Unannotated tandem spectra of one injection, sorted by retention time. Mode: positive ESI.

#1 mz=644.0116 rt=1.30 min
217.1158  11; 310.1304  45; 332.0935  12; 357.2473  11; 375.1618  11; 390.1645  12; 398.1952  11; 403.2349  11; 437.1725  13; 468.2032  12; 474.6942  14; 487.2100  39; 488.2073  35; 510.2556  15; 530.3117  12; 592.2629  13; 640.3117  13; 644.0147  100

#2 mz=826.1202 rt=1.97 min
146.0598  2; 188.0708  36; 189.0746  4; 205.0973  15; 206.1009  1; 540.0026  3; 622.0280  100; 623.0316  14; 624.0330  2

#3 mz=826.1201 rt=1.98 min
146.0604  3; 188.0709  34; 189.0744  5; 205.0970  14; 206.1017  2; 540.0108  2; 622.0284  100; 623.0312  16; 624.0365  2

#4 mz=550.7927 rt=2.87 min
133.0594  7; 136.0752  19; 155.0813  13; 183.1488  16; 213.0882  16; 217.1342  14; 230.1136  100; 231.1167  14; 235.1437  18; 240.1706  6; 245.1288  11; 252.1347  11; 263.1387  13; 337.2232  37; 338.2271  7; 365.2187  26; 366.2216  6; 399.2026  8

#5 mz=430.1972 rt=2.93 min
86.0976  15; 102.0529  18; 130.0537  9; 199.1805  12; 269.1382  9; 281.1320  8; 287.1587  12; 310.1568  28; 316.1440  24; 330.1392  18; 365.6761  10; 371.6560  10; 380.6644  100; 381.1640  71; 381.6663  10; 407.1900  13; 423.1928  12; 430.1961  67

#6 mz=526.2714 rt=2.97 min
183.1487  10; 216.1228  16; 217.1328  11; 229.1548  100; 230.1586  12; 245.1279  13; 280.1208  10; 286.1739  13; 313.1588  20; 341.1478  18; 343.1637  26; 361.1740  23; 371.1616  28; 383.2297  21; 389.1719  21; 399.2025  31; 400.2043  10; 425.2049  12

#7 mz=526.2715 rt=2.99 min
127.0872  12; 155.0819  23; 216.1231  16; 217.1323  24; 229.1553  100; 230.1567  12; 245.1292  26; 286.1739  12; 313.1594  13; 341.1498  24; 343.1652  32; 353.1505  11; 361.1767  16; 371.1603  38; 379.1886  10; 383.2266  16; 389.1714  13; 399.2021  24

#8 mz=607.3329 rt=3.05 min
116.0703  5; 136.0783  11; 155.0784  7; 183.1461  8; 185.1644  6; 212.1029  6; 213.0922  7; 213.1602  16; 217.1338  8; 230.1147  100; 231.1154  8; 240.1738  8; 252.1329  10; 337.2233  10; 365.2167  14; 399.1966  6; 581.3489  6; 594.3268  8

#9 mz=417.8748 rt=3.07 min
86.0960  100; 87.0995  40; 116.0689  63; 120.0795  28; 136.0783  65; 137.0769  24; 141.1013  23; 183.1478  38; 185.1685  41; 336.6536  24; 351.1423  29; 351.6945  30; 381.6863  23; 386.2062  24; 392.6916  25; 394.1979  37; 394.6902  23; 408.1899  22

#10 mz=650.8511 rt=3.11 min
133.0593  4; 155.0831  5; 173.1293  13; 183.1465  4; 201.1236  19; 213.0863  11; 217.1344  5; 230.1133  100; 231.1156  8; 245.1268  5; 300.1920  21; 337.2250  17; 365.2182  21; 463.2547  4; 594.3261  10; 595.3264  7; 609.3409  13; 610.3428  7

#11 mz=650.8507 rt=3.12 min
136.0755  6; 173.1280  14; 183.1481  9; 201.1233  32; 213.0871  11; 230.1139  100; 231.1151  13; 244.1293  6; 245.1278  7; 252.1354  7; 300.1920  26; 337.2248  25; 338.2275  7; 365.2182  22; 581.3475  7; 594.3252  15; 609.3414  8; 610.3440  5

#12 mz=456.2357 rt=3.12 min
86.0972  7; 97.0674  5; 120.0786  6; 136.0757  100; 137.0795  20; 155.0785  5; 183.1483  6; 219.1442  6; 229.1543  7; 235.1449  35; 236.1459  9; 263.1362  8; 292.1268  14; 303.1583  5; 328.1423  5; 383.2305  9; 405.2088  5; 406.2036  4

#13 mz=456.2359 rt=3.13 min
86.0941  6; 102.0541  5; 136.0756  100; 137.0783  8; 155.0833  5; 229.1591  8; 231.0654  3; 235.1439  22; 236.1434  4; 245.1835  4; 263.1442  4; 286.1772  5; 299.0457  3; 325.6680  7; 366.9531  3; 393.1931  4; 405.2129  5; 406.2136  4

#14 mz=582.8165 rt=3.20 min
120.0806  19; 183.1480  33; 229.1561  100; 230.1387  23; 243.1422  23; 245.1217  28; 263.1379  24; 291.1727  23; 311.1974  34; 331.0569  21; 340.1746  27; 365.2187  21; 366.2222  19; 368.6707  20; 383.2295  35; 388.1680  19; 532.7646  30; 581.3127  20

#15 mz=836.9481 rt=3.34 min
169.1329  11; 183.1518  10; 230.1138  100; 245.1161  11; 296.2006  14; 311.1829  10; 331.1627  27; 344.1787  51; 360.1923  52; 454.2306  10; 626.3586  10; 671.8740  23; 672.3734  14; 707.4238  13; 708.4077  11; 725.4378  22; 757.8945  11; 836.9513  21

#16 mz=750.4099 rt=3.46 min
86.0965  14; 136.0745  16; 233.1281  83; 234.1351  15; 245.1135  100; 261.1263  45; 262.1278  23; 336.1521  14; 344.1780  14; 346.2192  17; 360.1952  43; 361.2010  20; 372.1816  23; 377.1911  33; 470.2485  19; 583.3228  59; 584.3263  19; 693.2855  15

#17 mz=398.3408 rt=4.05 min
112.9887  6; 115.9609  11; 157.0931  4; 163.9463  5; 169.0318  4; 176.9415  5; 189.9768  4; 269.9154  4; 291.9374  4; 293.1269  5; 306.8892  4; 307.9028  4; 331.1813  4; 338.8430  4; 345.0941  4; 357.8738  5; 372.1723  5; 398.3375  100

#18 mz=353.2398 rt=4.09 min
80.9467  6; 100.9827  6; 139.9777  5; 166.0911  7; 179.9321  6; 196.1371  6; 202.0451  9; 219.1175  8; 233.1896  100; 234.1961  31; 236.1753  6; 240.0292  10; 243.9185  6; 248.9323  9; 268.1754  5; 283.8476  8; 312.3868  5; 353.2378  7

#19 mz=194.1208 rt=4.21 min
81.0335  5; 107.0476  63; 117.0387  11; 118.9171  7; 124.1133  10; 135.0434  100; 136.0444  8; 147.1143  6; 149.1035  9; 150.0112  7; 154.0712  8; 155.0641  6; 169.1337  10; 190.0353  8

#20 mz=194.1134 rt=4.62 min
81.0670  6; 97.9882  10; 98.9749  9; 107.0484  91; 108.0510  18; 108.9925  10; 110.9731  9; 116.9870  10; 123.0990  5; 129.9557  9; 134.9230  13; 135.0434  100; 136.0473  21; 136.9583  12; 149.1348  10; 165.0202  10; 177.1434  8; 192.1054  13

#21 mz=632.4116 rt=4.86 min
245.1545  4; 337.2535  4; 355.2637  100; 356.2657  28; 357.2744  3; 373.2738  19; 374.2773  4; 410.7575  2; 428.2689  2; 431.2782  8; 432.2816  3; 437.2735  2; 447.2426  16; 448.2449  5; 465.2523  30; 466.2573  7; 483.2631  5; 484.2663  3

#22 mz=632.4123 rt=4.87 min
213.1676  2; 245.1547  4; 337.2509  4; 355.2635  100; 356.2679  27; 357.2715  3; 373.2737  21; 374.2782  5; 410.2579  2; 419.2659  2; 431.2767  8; 432.2790  2; 437.2763  2; 447.2429  14; 448.2459  3; 465.2520  24; 466.2554  5; 483.2634  6

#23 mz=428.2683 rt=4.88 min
159.1173  2; 161.1334  2; 199.1503  2; 213.1637  3; 227.1450  2; 227.1804  2; 245.1550  5; 259.1688  2; 261.1864  2; 273.1860  2; 319.2451  2; 337.2500  5; 355.2635  100; 356.2684  27; 373.2730  4; 374.2783  2; 393.2097  2; 411.2192  4

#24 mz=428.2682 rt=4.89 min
145.1002  3; 147.1171  4; 159.1170  3; 199.1477  3; 213.1636  5; 227.1411  2; 227.1794  3; 245.1554  6; 254.2011  3; 255.2089  3; 259.1704  2; 273.1873  3; 337.2549  3; 355.2636  100; 356.2671  26; 357.2703  5; 373.2756  4; 411.2222  7

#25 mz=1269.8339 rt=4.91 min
431.2721  2; 453.2596  17; 454.2570  3; 805.5082  1; 825.5217  2; 844.5426  1; 855.5320  3; 856.5365  4; 857.5335  4; 858.5343  1; 859.5107  1; 861.5447  100; 862.5497  65; 863.2590  2; 863.5480  17; 864.5510  4; 879.5497  6; 880.5510  2

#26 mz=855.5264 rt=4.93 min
332.6671  7; 337.2556  8; 355.2593  8; 373.6725  9; 394.2057  6; 431.2826  33; 447.2457  44; 448.2338  7; 449.3661  7; 453.2602  26; 465.2528  100; 466.2641  8; 467.2701  9; 483.2642  18; 563.2524  8; 571.2023  8; 651.8858  6; 855.5304  85

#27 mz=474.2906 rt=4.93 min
159.1220  4; 173.1357  6; 185.1326  4; 247.1735  5; 355.2634  57; 356.2665  21; 417.2369  5; 419.1827  4; 429.2175  4; 431.2765  100; 432.2836  26; 439.7614  4; 447.2366  17; 448.2525  9; 449.2861  8; 453.2526  5; 465.2540  48; 466.2558  12

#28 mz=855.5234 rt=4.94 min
240.1579  8; 414.2941  5; 447.2449  43; 447.9495  5; 448.2473  13; 449.2551  6; 453.2517  13; 465.2540  59; 466.2510  34; 467.2413  5; 469.2731  6; 483.2469  5; 543.1530  7; 616.1857  5; 660.8740  6; 682.9395  5; 816.3146  7; 855.5338  100

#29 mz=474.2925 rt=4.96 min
104.0531  7; 105.0699  5; 107.0832  8; 213.1621  7; 232.9620  6; 245.1550  7; 345.1189  7; 355.2637  33; 356.2679  15; 410.2509  5; 431.2755  100; 432.2812  46; 447.2478  40; 448.2328  5; 449.2874  8; 451.2398  7; 465.2527  40; 466.2484  7

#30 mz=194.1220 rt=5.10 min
80.9899  5; 84.9597  6; 85.9423  5; 105.0692  5; 107.0488  51; 116.0279  7; 116.9308  5; 117.9769  4; 124.9697  6; 125.0195  4; 126.1098  5; 130.8881  4; 135.0438  100; 136.0480  21; 138.0234  4; 152.9079  4; 163.0732  4; 186.9307  6

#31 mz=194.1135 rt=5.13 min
98.9844  4; 107.0484  72; 108.0508  4; 109.0729  4; 128.0186  5; 133.0195  6; 134.0573  7; 135.0441  100; 136.0516  9; 150.1349  4; 152.0419  4; 165.1416  5; 167.1557  4; 169.0133  4; 172.9625  4; 176.1292  5; 178.0120  6; 188.9576  4

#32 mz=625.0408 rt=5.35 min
287.9466  1; 331.9552  1; 351.9591  1; 354.9401  1; 393.9703  3; 413.9758  2; 415.9757  2; 455.9893  3; 475.9936  3; 477.9883  6; 478.9896  1; 540.0065  12; 541.0090  2; 558.0146  5; 622.0291  100; 623.0307  16

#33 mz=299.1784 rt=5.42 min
90.9995  8; 97.0649  8; 106.0654  100; 107.0706  22; 176.9157  12; 180.9117  13; 183.0897  8; 204.9360  8; 204.9884  8; 214.9194  8; 219.8202  7; 227.0964  13; 233.0194  7; 238.1142  9; 255.0339  12; 256.1833  12; 257.1170  8; 272.9243  9

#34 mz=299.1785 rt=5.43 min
84.0788  8; 95.0875  8; 96.0419  9; 101.9499  8; 106.0643  100; 141.9769  13; 152.9750  11; 153.0051  10; 161.0186  8; 175.0276  7; 221.8844  9; 232.9235  8; 235.1388  9; 250.9414  8; 266.0899  9; 268.9328  11; 282.2830  8; 286.9279  9

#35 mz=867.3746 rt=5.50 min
107.9667  4; 130.9992  3; 133.0326  3; 144.9820  3; 203.1461  2; 288.9222  3; 331.9173  2; 415.0111  3; 437.1968  4; 438.1968  5; 453.1686  100; 454.1693  36; 454.9272  2; 455.1646  11; 456.1799  6; 471.7768  2; 770.9341  3; 802.3390  3

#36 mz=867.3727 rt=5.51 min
158.9662  2; 216.9281  3; 222.9657  2; 226.9526  3; 304.9745  2; 316.2674  2; 327.0646  2; 437.1867  2; 453.1677  100; 454.1719  21; 455.1712  14; 456.1715  2; 470.7315  2; 528.8014  4; 558.8655  2; 674.3632  2; 735.7930  2; 812.5587  2

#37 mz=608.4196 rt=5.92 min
215.1794  3; 243.2129  3; 247.1706  3; 339.2680  5; 357.2789  100; 358.2825  27; 359.2834  3; 394.2610  4; 403.2686  4; 412.2729  6; 412.7780  4; 413.2321  4; 431.2498  17; 432.2533  4; 449.2576  21; 450.2581  5; 467.2682  14; 468.2688  3

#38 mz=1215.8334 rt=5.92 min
431.2595  6; 432.2664  1; 437.2676  5; 438.2652  1; 449.2577  1; 823.5394  100; 824.5440  52; 825.5463  15; 826.5473  3; 827.5313  2; 829.5573  11; 830.5609  3

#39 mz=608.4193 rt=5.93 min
339.2694  6; 340.2719  2; 357.2790  100; 358.2825  23; 359.2876  3; 394.2601  3; 403.2699  3; 412.2732  3; 413.2333  2; 421.7770  2; 431.2466  9; 432.2546  2; 449.2581  26; 450.2632  5; 467.2685  11; 468.2694  3; 599.4244  3; 608.4167  4

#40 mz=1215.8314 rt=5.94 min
431.2580  7; 432.2612  1; 437.2657  4; 449.2599  1; 757.5150  1; 823.5386  100; 824.5438  51; 825.5457  15; 826.5491  3; 827.5356  2; 828.5401  1; 829.5576  9; 830.5634  3

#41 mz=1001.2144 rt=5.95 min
357.2824  14; 358.2812  3; 412.2768  2; 534.2254  1; 599.4127  4; 599.9152  5; 600.4238  2; 608.3435  1; 608.4207  100; 608.9217  72; 609.4218  27; 609.9226  11; 610.4296  5; 804.5759  2; 805.0709  3; 805.5500  2; 823.5413  8; 824.5421  3

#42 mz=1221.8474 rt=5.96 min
432.2509  1; 437.2648  72; 438.2676  18; 439.2679  3; 456.2769  1; 758.5213  1; 809.5605  1; 823.5356  8; 824.5435  20; 825.5429  20; 826.5477  4; 827.5338  6; 828.5344  3; 829.5562  100; 830.5609  40; 831.5628  13; 832.5693  2; 833.5630  1

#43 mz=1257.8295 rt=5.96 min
357.2832  1; 358.2732  1; 415.2848  1; 437.2594  2; 473.2411  100; 474.2441  24; 475.2383  36; 476.2449  9; 829.5623  3; 830.5637  1; 832.5663  1; 851.5351  1; 865.5314  6; 866.5365  3; 867.5207  2; 868.5413  1

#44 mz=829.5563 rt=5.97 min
140.0685  2; 357.2850  8; 415.2817  9; 416.2742  2; 437.1940  48; 437.2638  100; 438.1955  7; 438.2681  24; 439.2052  3; 439.2688  7; 441.2537  3; 451.2635  4; 456.2733  2; 627.3893  2; 757.5256  4; 758.5203  3; 825.5443  3; 829.5542  5

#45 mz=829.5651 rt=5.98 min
373.8198  2; 415.2836  7; 416.2820  2; 437.1936  15; 437.2648  100; 438.1960  4; 438.2686  32; 439.2628  4; 450.2488  2; 455.2732  4; 467.2585  3; 468.2746  4; 628.4006  3; 757.5150  5; 758.5315  2; 825.5354  2; 827.5322  2; 829.5527  7

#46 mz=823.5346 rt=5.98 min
357.2745  8; 415.2902  10; 431.2598  32; 432.2494  9; 437.1853  8; 437.2636  32; 449.2580  37; 450.2594  15; 467.2636  37; 468.2682  11; 505.2445  8; 532.8166  6; 547.2444  9; 618.3890  10; 627.3890  25; 627.8901  9; 757.5150  6; 823.5343  100

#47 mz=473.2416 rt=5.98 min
80.9479  30; 85.0299  10; 357.2776  10; 359.2541  9; 376.1686  9; 395.2008  10; 413.2430  23; 415.2809  100; 416.2785  13; 422.2345  9; 431.2462  62; 437.2608  48; 438.2699  13; 439.2853  10; 449.2613  41; 467.2673  11; 467.3002  13; 468.2711  10

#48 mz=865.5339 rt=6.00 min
80.9461  5; 120.0902  5; 148.9511  5; 163.1485  6; 293.0711  4; 431.2421  4; 437.2652  14; 438.2576  7; 457.1413  5; 461.2347  5; 473.2427  100; 474.2447  30; 475.2202  5; 476.2487  6; 563.2038  7; 686.9892  5; 804.4648  5; 824.5700  4

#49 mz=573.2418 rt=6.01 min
90.9763  8; 110.0704  10; 181.0871  10; 220.9521  12; 259.9552  8; 413.2357  8; 437.2624  100; 438.2669  43; 440.2614  9; 449.2703  8; 451.8282  8; 455.2316  9; 457.0235  9; 475.2561  8; 476.8461  12; 505.2516  14; 531.2010  12; 571.2816  12

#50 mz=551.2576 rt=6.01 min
140.0679  23; 148.1234  10; 158.9131  8; 162.9100  8; 397.2198  7; 415.2882  8; 432.2435  17; 433.2852  8; 437.2646  100; 438.2691  39; 449.2569  12; 453.2451  11; 465.9205  8; 492.0421  10; 505.2474  8; 506.2578  14; 508.2332  8; 551.2565  10

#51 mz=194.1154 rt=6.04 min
86.0931  13; 98.9709  6; 100.0414  10; 105.0701  10; 107.0492  100; 108.0515  22; 109.9570  8; 114.0732  5; 135.0444  99; 146.0663  14; 169.1323  9; 172.9905  13

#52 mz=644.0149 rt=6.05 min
90.9751  16; 115.9551  10; 135.0011  11; 136.0480  11; 258.9080  10; 308.9213  10; 392.8747  13; 437.1967  15; 437.2683  100; 438.2636  17; 449.6534  10; 480.5498  14; 497.2852  11; 554.9682  13; 574.2355  10; 579.2183  11; 581.0457  10; 598.1783  12

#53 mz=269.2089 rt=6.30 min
85.0992  86; 133.0869  71; 134.9254  63; 176.9726  96; 184.2061  47; 186.2221  51; 196.1184  75; 213.0557  100; 227.1210  47; 267.0470  86

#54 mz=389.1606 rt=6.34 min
91.0548  21; 158.0224  9; 211.0210  23; 229.0366  42; 229.1613  10; 230.0378  13; 231.0324  17; 234.1665  13; 247.0445  100; 248.0419  11; 269.0472  12; 287.0543  38; 288.0514  10; 289.0240  10; 305.0668  19; 306.0601  12; 321.2415  10; 323.0776  21

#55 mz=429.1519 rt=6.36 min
90.9763  100; 121.0279  5; 158.9617  18; 159.9736  7; 161.0222  8; 184.8892  7; 185.1542  6; 216.0604  7; 226.9436  8; 227.9540  9; 249.2560  7; 255.0568  7; 311.2968  34; 312.2952  19; 316.9132  5; 348.8381  7; 382.2677  8; 427.2854  6

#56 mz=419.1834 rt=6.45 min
81.0677  8; 90.9767  9; 111.0460  16; 139.1129  8; 148.9328  7; 189.0514  11; 203.0434  10; 221.0507  9; 240.9146  9; 243.8945  8; 255.1174  8; 272.0660  9; 285.1072  11; 321.1406  14; 357.2427  7; 416.2907  7; 417.2399  9; 419.1834  100

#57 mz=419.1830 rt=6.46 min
119.0103  9; 128.9527  18; 146.9836  14; 158.9698  11; 203.0404  8; 203.0576  7; 221.0590  16; 222.0495  8; 228.9569  9; 233.0558  7; 297.2761  9; 298.1797  8; 321.1470  8; 347.0866  8; 360.3167  7; 377.2523  9; 378.2130  8; 419.1844  100

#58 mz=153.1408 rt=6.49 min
95.0709  9; 96.0789  7; 98.0845  12; 103.0508  10; 106.0708  10; 125.1061  10; 127.0854  10; 138.0529  5; 153.1401  100

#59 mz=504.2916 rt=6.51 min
129.0914  12; 137.0978  11; 184.8903  22; 237.1050  68; 238.0983  8; 238.1682  11; 253.1445  9; 256.1171  13; 257.0310  10; 311.1778  100; 312.1822  21; 347.2544  8; 374.1824  12; 437.1987  9; 437.2730  18; 438.2652  11; 445.2865  11; 476.0674  8

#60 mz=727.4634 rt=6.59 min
80.9468  7; 123.1191  10; 186.8903  7; 205.0437  6; 226.9554  12; 252.8737  13; 253.8786  8; 320.0338  7; 358.2253  6; 388.8510  11; 389.2471  6; 478.2025  6; 543.2498  6; 556.3011  6; 592.1373  6; 609.8517  6; 723.9584  6; 727.4569  100

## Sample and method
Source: Cutibacterium acnes
MS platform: maXis
Method: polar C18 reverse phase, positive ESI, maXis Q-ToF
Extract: methanol
Strain: Propionibacterium acnes HL053PA1
Time: 72 h anaerobic incubation
Medium: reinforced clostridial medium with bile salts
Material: bacterial culture
Study: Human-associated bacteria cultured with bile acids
